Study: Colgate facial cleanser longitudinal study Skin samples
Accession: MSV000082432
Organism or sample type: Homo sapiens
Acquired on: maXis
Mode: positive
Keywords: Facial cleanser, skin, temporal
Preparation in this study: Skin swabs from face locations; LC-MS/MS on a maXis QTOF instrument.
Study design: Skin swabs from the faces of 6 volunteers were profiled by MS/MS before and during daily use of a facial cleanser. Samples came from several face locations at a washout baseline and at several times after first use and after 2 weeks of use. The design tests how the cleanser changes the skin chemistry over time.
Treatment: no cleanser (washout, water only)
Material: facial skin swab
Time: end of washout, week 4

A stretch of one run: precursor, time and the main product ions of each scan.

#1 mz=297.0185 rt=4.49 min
strong (>30%): 295.153 297.014
medium (5-30%): 97.063 107.088 156.080 195.146 239.230 277.214 278.189 295.222

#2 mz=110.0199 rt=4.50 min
strong (>30%): 79.000 96.016 98.512
medium (5-30%): 87.766 90.524 98.552 105.392

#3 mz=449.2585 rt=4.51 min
strong (>30%): 102.065 121.097 132.104 157.084 193.121 211.132 351.214 446.268 447.237 447.277

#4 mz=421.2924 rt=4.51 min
strong (>30%): 421.292
medium (5-30%): 87.044 99.085 173.059 217.088 387.201 403.285 404.287 419.198 419.279

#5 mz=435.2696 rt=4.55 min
strong (>30%): 435.267
medium (5-30%): 141.052 165.967 223.100 229.011 313.073 341.169 419.295 433.205 433.250

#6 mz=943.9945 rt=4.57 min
strong (>30%): 943.989
medium (5-30%): 142.076 223.128 255.186 292.097 345.092 345.217 490.208 507.284 578.191

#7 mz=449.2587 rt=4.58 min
strong (>30%): 449.256
medium (5-30%): 162.927 166.094 283.085 298.971 421.235 431.245 447.233 447.272 447.301

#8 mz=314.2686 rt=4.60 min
strong (>30%): 149.059 211.078 263.206 278.244 279.250 295.194 296.259 314.273
medium (5-30%): 248.249 249.249

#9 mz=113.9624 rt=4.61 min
strong (>30%): 95.090 113.962

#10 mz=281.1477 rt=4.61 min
strong (>30%): 95.083 113.096 155.140 226.082 258.074
medium (5-30%): 117.066 143.140 223.101 236.008 263.160

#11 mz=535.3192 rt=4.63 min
strong (>30%): 240.232
medium (5-30%): 184.072 241.234 277.178 307.276 365.277 518.321 533.283 533.313 535.314

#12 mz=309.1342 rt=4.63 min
strong (>30%): 309.134
medium (5-30%): 122.101 159.969 161.096 187.080 191.118 207.102 222.083 273.149 273.170

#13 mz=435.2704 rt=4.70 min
strong (>30%): 435.274
medium (5-30%): 201.050 246.139 261.102 267.118 301.224 335.175 345.204 433.250 433.293

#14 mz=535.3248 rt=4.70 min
strong (>30%): 184.075 251.127 518.322 533.302
medium (5-30%): 101.056 249.116 307.158 333.185 517.320 533.250

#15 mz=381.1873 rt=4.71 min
strong (>30%): 381.182
medium (5-30%): 97.065 100.041 115.109 127.112 140.056 190.173 211.128 318.990 321.155

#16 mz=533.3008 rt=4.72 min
strong (>30%): 184.070 215.106 317.144 319.148 337.221 385.196 506.970 515.312 530.293 531.273

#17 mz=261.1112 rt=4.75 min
strong (>30%): 261.109
medium (5-30%): 186.130 229.840 236.948

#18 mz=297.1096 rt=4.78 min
strong (>30%): 142.938 237.108 237.183 257.240 295.149 297.111
medium (5-30%): 189.118 207.137 211.085 225.160

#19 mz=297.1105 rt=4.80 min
strong (>30%): 95.087 99.080 125.098 133.106 142.933 171.136 196.171 257.257 260.211 295.137

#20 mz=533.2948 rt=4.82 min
strong (>30%): 533.297
medium (5-30%): 99.041 109.067 181.083 184.074 261.114 269.170 419.242 531.289 531.368

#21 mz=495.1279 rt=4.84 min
strong (>30%): 495.123
medium (5-30%): 163.108 347.103
weak (<5%): 111.082 157.107 203.087 211.166 229.154 269.089 429.279

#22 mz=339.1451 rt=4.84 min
strong (>30%): 180.979 198.991 337.106
medium (5-30%): 85.098 99.010 171.143 199.993 217.001 281.183 337.161

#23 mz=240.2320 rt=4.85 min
strong (>30%): 240.229
medium (5-30%): 121.099 123.055 139.039 145.090 163.077 164.143 179.130 221.114
weak (<5%): 227.073

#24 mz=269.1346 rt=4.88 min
strong (>30%): 269.132
medium (5-30%): 183.066 192.071 193.190 201.951 233.111 263.121
weak (<5%): 216.920 266.105

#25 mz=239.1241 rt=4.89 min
strong (>30%): 239.122
medium (5-30%): 95.085 117.091 139.108 154.991 187.146 193.127 197.091 223.175

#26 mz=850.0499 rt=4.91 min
strong (>30%): 808.004
medium (5-30%): 299.922 523.941 563.958 675.990 693.993 808.991 850.039
weak (<5%): 451.953 536.222

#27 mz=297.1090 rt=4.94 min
strong (>30%): 280.259 297.106
medium (5-30%): 145.098 164.071 237.219 239.248 253.187 278.235 279.189 279.230

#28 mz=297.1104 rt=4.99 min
strong (>30%): 297.113
medium (5-30%): 97.091 109.063 142.935 169.121 177.163 219.174 257.239 279.244 295.187

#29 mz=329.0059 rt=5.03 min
strong (>30%): 98.985 174.992 176.990 250.996 252.996
medium (5-30%): 175.997 254.007 292.203 295.229 329.005

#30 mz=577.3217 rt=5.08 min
strong (>30%): 575.320 577.321
medium (5-30%): 171.141 242.106 267.156 283.173 303.151 375.217 453.224 455.235

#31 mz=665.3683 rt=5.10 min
strong (>30%): 665.369
medium (5-30%): 171.140 249.157 275.107 295.199 316.281 351.225 577.399 607.379 663.399

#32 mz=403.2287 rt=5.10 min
strong (>30%): 171.141
medium (5-30%): 89.060 133.083 172.141 183.980 264.193 267.189 309.216 371.212 403.234

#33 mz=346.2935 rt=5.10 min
strong (>30%): 227.204
medium (5-30%): 91.050 98.984 105.035 113.094 154.938 250.998 257.137 264.118 311.224

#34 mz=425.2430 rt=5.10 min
strong (>30%): 171.136 225.005 287.041
medium (5-30%): 107.067 143.032 145.049 233.182 247.224 423.238 425.244

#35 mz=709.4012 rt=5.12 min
strong (>30%): 709.410
medium (5-30%): 125.095 143.066 143.108 169.121 183.173 307.929 346.214 671.272 693.471

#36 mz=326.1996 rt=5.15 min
strong (>30%): 183.172 201.183
medium (5-30%): 101.053 117.086 123.081 137.092 174.996 202.183 219.199 307.252

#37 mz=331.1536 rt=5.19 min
strong (>30%): 148.988 331.158
medium (5-30%): 150.990 264.279 294.291 311.122 313.290 315.232 329.198 329.232

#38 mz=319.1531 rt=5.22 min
strong (>30%): 239.200
medium (5-30%): 95.084 127.071 149.056 227.201 235.206 240.202 243.051 301.214 303.225

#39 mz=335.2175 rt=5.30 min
strong (>30%): 335.214
medium (5-30%): 110.103 113.092 175.041 192.009 219.091 229.156 237.181 242.165 333.254

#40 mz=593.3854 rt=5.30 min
strong (>30%): 593.388
medium (5-30%): 137.062 175.069 203.103 247.058 251.163 277.223 311.126 591.231 591.346

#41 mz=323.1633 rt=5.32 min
strong (>30%): 323.160
medium (5-30%): 85.027 151.076 152.076 165.092 176.090 205.159 281.110 285.231 321.197

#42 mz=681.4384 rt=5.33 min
strong (>30%): 517.334 679.459 681.437
medium (5-30%): 133.100 145.114 164.105 232.132 387.151 391.152 453.217

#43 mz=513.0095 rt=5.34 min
strong (>30%): 206.981 282.989 437.004
medium (5-30%): 207.984 358.999 360.995 435.007 439.000 511.013 513.010

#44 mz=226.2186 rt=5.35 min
strong (>30%): 123.079 165.115 197.096

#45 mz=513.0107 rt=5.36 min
strong (>30%): 206.981 437.003 513.009
medium (5-30%): 282.989 284.991 358.996 360.994 435.004 438.997 511.012

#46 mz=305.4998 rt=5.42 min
strong (>30%): 283.026 301.931
medium (5-30%): 77.011 105.038 182.892 259.093 274.919 292.915 298.872 302.937

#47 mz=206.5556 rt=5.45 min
strong (>30%): 105.034
medium (5-30%): 194.972 195.006 197.011
weak (<5%): 149.090 150.984 200.981

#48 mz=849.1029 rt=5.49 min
strong (>30%): 532.998 534.987 536.991 807.999
medium (5-30%): 272.981 339.941 535.990 583.969 675.983 809.006

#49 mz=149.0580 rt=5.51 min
strong (>30%): 149.060
medium (5-30%): 130.008
weak (<5%): 86.909

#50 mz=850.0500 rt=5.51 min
strong (>30%): 808.000
medium (5-30%): 236.962 245.941 431.952 535.000 563.975 583.965 655.987 675.981 808.991

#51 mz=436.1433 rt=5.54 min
strong (>30%): 333.176 413.128
medium (5-30%): 149.062 269.116 289.148 313.149 315.164 395.118 396.114 414.129

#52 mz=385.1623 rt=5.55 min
strong (>30%): 385.165
medium (5-30%): 151.095 282.282 305.264 383.214
weak (<5%): 161.093 169.039 217.001 366.111 383.188

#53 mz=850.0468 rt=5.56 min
strong (>30%): 808.004 850.048
medium (5-30%): 184.075 248.913 319.935 359.949 563.979 655.970 675.970 809.004

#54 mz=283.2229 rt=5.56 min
strong (>30%): 283.225
medium (5-30%): 111.037 133.064 165.093 165.127 167.144 199.171 242.286 253.284 264.272

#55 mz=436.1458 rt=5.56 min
strong (>30%): 333.170 395.110 413.130
medium (5-30%): 144.035 203.030 229.000 289.143 315.158 317.205 412.132

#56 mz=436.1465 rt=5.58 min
strong (>30%): 93.069 177.114 333.170 362.281
medium (5-30%): 83.087 131.068 173.143 267.076 324.238 395.121

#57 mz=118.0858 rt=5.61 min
strong (>30%): 118.085
medium (5-30%): 99.085

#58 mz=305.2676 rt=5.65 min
strong (>30%): 151.093 305.265
medium (5-30%): 89.059 107.068 107.089 133.086 134.086 155.182 181.120 200.213

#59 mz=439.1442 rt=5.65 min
strong (>30%): 199.171 359.186 439.147
medium (5-30%): 167.104 177.009 269.123 324.283 333.168 357.194 360.186

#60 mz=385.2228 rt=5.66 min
strong (>30%): 305.267 385.218
medium (5-30%): 133.087 151.098 306.270 383.249
weak (<5%): 89.063 152.096 199.163 243.232

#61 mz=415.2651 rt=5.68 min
strong (>30%): 199.168 415.266
medium (5-30%): 89.057 131.976 133.083 200.171 229.937 243.125 255.168 314.175

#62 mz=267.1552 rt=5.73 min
strong (>30%): 267.153
medium (5-30%): 99.084 129.082 141.092 185.130 189.122 197.122 203.185 206.101 249.181

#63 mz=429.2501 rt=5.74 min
strong (>30%): 349.290
medium (5-30%): 133.086 195.122 229.940 350.296 367.138
weak (<5%): 287.184

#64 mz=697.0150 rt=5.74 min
strong (>30%): 206.982 217.002 314.979 390.986 621.003 695.019 697.015
medium (5-30%): 282.986 293.008 466.995

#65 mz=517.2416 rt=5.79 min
strong (>30%): 437.346 438.349 517.243
medium (5-30%): 89.060 133.086 177.108 243.227 283.173 287.254 397.296

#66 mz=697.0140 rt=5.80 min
strong (>30%): 217.002
medium (5-30%): 293.011 296.968 314.981 371.013 447.025 619.018 621.008 695.354 697.013

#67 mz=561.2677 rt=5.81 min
strong (>30%): 561.267
medium (5-30%): 327.203 441.319 481.370 482.376
weak (<5%): 89.061 133.084 177.114 243.229 483.386

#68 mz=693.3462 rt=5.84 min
strong (>30%): 217.004 359.185 693.345
medium (5-30%): 148.988 293.009 360.188 573.411 613.452 614.464 618.998

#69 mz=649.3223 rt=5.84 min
strong (>30%): 569.422 649.320
medium (5-30%): 127.074 131.084 173.089 177.113 285.172 529.369 530.374 570.421

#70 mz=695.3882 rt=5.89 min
strong (>30%): 359.186
medium (5-30%): 117.092 148.989 221.139 354.234 360.191 361.186 421.230 543.007
weak (<5%): 194.126

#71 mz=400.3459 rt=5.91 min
strong (>30%): 151.098 296.294 319.283 320.291
medium (5-30%): 89.059 133.085 257.245 281.249 297.300 400.346

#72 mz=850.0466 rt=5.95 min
strong (>30%): 807.998 850.047
medium (5-30%): 543.955 675.977 768.508 808.998
weak (<5%): 563.965

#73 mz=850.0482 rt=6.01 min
strong (>30%): 808.001 850.043
medium (5-30%): 319.934 563.959 675.980 809.007
weak (<5%): 320.922 543.966 655.955

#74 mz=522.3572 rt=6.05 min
strong (>30%): 184.074 189.110 385.292
medium (5-30%): 104.104 127.078 133.082 221.137 251.116 326.886 469.168

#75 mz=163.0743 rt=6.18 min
strong (>30%): 163.073
medium (5-30%): 105.032
weak (<5%): 106.035

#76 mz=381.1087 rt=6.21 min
strong (>30%): 123.083 381.107
medium (5-30%): 99.045 211.064 240.984 265.093 304.041 322.318 344.241 379.255

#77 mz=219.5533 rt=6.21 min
strong (>30%): 105.034
medium (5-30%): 106.037 109.088 136.077 163.075 178.982 200.982 212.989 215.021 216.039

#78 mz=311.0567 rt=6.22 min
strong (>30%): 136.073 151.149 165.136 208.170 269.004 271.247 271.262 279.229 294.227 311.059

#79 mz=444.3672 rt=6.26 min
strong (>30%): 227.197 283.264 444.361
medium (5-30%): 85.029 111.079 131.976 211.933 229.938 233.076 301.190

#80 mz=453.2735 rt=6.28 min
strong (>30%): 227.200 453.268
medium (5-30%): 89.061 133.086 228.202 451.092 451.303

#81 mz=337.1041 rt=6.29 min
strong (>30%): 335.121 337.108
medium (5-30%): 123.027 123.080 135.117 174.995 265.208 289.141 314.147 317.243

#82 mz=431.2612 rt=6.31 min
strong (>30%): 429.308
medium (5-30%): 179.003 183.165 227.202 230.192 315.190 370.139 375.956 409.221 411.160

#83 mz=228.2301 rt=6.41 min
strong (>30%): 228.230
medium (5-30%): 83.050 95.089 187.995 192.137 209.149 211.133
weak (<5%): 161.019

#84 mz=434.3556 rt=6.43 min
strong (>30%): 145.122 331.193
medium (5-30%): 163.149 204.043 255.214 263.116 311.186 317.205 372.228 431.385

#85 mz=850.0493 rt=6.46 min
strong (>30%): 807.999 850.053
medium (5-30%): 227.933 245.932 328.966 563.973 583.961 675.985 695.995 808.999

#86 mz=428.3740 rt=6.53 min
strong (>30%): 309.281 324.330 428.380
medium (5-30%): 310.286 325.333 426.369

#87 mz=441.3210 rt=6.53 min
strong (>30%): 93.071 127.142 138.060 231.034 247.205 269.061 315.183 351.224 415.307 441.321

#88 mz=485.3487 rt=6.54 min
strong (>30%): 166.091 177.111 195.127 221.049 259.132 319.187 359.204 362.215 397.256 485.351

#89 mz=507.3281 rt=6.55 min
strong (>30%): 507.333
medium (5-30%): 105.070 133.087 149.020 208.142 275.189 317.162 375.190 487.357 505.322

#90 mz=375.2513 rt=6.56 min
strong (>30%): 375.253
medium (5-30%): 91.056 97.066 179.111 283.163 326.168 328.194 333.157 335.173 373.342

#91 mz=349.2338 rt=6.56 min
strong (>30%): 347.217
medium (5-30%): 151.095 229.068 261.033 269.119 301.231 310.143 328.153 328.172 347.259

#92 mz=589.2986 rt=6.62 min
strong (>30%): 589.298
medium (5-30%): 509.403 510.410
weak (<5%): 133.081 199.207 237.104 239.087 277.215 377.261 469.343

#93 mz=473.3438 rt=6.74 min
strong (>30%): 195.122 473.346
medium (5-30%): 93.070 127.151 175.136 305.241 391.335 471.231 471.267 471.353

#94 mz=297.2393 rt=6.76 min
strong (>30%): 297.238
medium (5-30%): 118.096 151.094 152.160 163.148 167.142 253.245 261.212 263.243 281.279

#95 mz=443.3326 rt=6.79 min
strong (>30%): 347.312 443.334
medium (5-30%): 115.076 151.087 163.113 259.032 299.255 348.319 359.270 441.350

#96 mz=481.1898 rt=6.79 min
strong (>30%): 401.234 481.194
medium (5-30%): 205.017 307.137 329.183 375.219 399.243 400.246 402.240 465.377

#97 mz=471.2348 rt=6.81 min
strong (>30%): 471.234
medium (5-30%): 195.121 391.342
weak (<5%): 220.220 319.286 383.175 392.341 395.317 469.281 469.314

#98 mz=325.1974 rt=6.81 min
strong (>30%): 149.139 325.193
medium (5-30%): 121.105 169.162 211.152 239.081 269.073 271.103 285.271 323.267

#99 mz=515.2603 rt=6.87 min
strong (>30%): 515.260
medium (5-30%): 395.314 513.351
weak (<5%): 178.116 234.987 254.148 255.229 435.365 457.332 499.363

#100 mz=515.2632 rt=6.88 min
strong (>30%): 515.258
medium (5-30%): 255.224 513.355
weak (<5%): 101.057 191.178 251.164 313.307 425.270 467.369 513.318

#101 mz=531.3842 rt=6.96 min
strong (>30%): 528.392 531.387
medium (5-30%): 187.118 239.156 452.390 511.331 529.341 529.380
weak (<5%): 391.336 451.191

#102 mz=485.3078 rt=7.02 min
strong (>30%): 485.309
medium (5-30%): 263.048 275.109 319.116 375.171 431.238
weak (<5%): 427.304 432.235 441.231 445.170

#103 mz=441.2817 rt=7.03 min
strong (>30%): 441.282
medium (5-30%): 239.146 268.128 281.123 382.318 439.319
weak (<5%): 196.131 235.139 351.215 367.165

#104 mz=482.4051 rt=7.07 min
strong (>30%): 465.372
medium (5-30%): 133.086 203.172 221.138 271.268 283.174 335.256 421.355 466.390 467.381

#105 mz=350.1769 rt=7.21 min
strong (>30%): 327.163 348.260
medium (5-30%): 193.071 307.135 309.142 310.154 325.153 326.147 328.164 329.168

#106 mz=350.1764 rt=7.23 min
strong (>30%): 327.160
medium (5-30%): 151.017 179.051 215.037 307.135 308.133 325.157 328.167 329.164 348.168

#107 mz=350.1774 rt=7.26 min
strong (>30%): 327.159
medium (5-30%): 215.033 309.151 313.271 325.161 328.162 331.284
weak (<5%): 239.236

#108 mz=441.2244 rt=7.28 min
strong (>30%): 441.219
medium (5-30%): 121.063 147.121 165.128 191.180 201.167 243.209 299.153 312.097 383.317

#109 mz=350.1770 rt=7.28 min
strong (>30%): 327.158
medium (5-30%): 152.023 184.018 215.038 293.130 307.207 325.148 328.161 348.262 350.172

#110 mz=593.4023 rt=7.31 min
strong (>30%): 593.400
medium (5-30%): 590.430 591.427
weak (<5%): 269.252 303.140 309.142 327.159 411.367 465.235 479.257

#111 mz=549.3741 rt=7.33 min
strong (>30%): 549.376
medium (5-30%): 546.404
weak (<5%): 119.081 133.973 166.030 421.223 422.227 471.367 547.353 547.404

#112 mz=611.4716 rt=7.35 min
strong (>30%): 89.061 133.082 177.111 283.259 285.277 329.304 345.243 415.262 609.420 611.465

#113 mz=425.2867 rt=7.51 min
strong (>30%): 425.286
medium (5-30%): 109.068 121.084 177.158 239.234 269.195 312.894 423.306 423.347 423.381

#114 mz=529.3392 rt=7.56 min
strong (>30%): 449.384 450.384
medium (5-30%): 133.089 177.116 239.146
weak (<5%): 343.319 451.387

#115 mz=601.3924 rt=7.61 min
strong (>30%): 601.393
medium (5-30%): 175.133 242.282 543.379 598.475 599.390
weak (<5%): 191.179 350.214 363.157 363.184

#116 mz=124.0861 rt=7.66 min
strong (>30%): 123.961 124.086
medium (5-30%): 123.078 124.037

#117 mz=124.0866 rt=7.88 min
strong (>30%): 124.087
weak (<5%): 110.960

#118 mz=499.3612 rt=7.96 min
strong (>30%): 497.367 499.363
medium (5-30%): 381.273
weak (<5%): 113.053 196.134 267.177 330.286 339.309 382.288 422.349
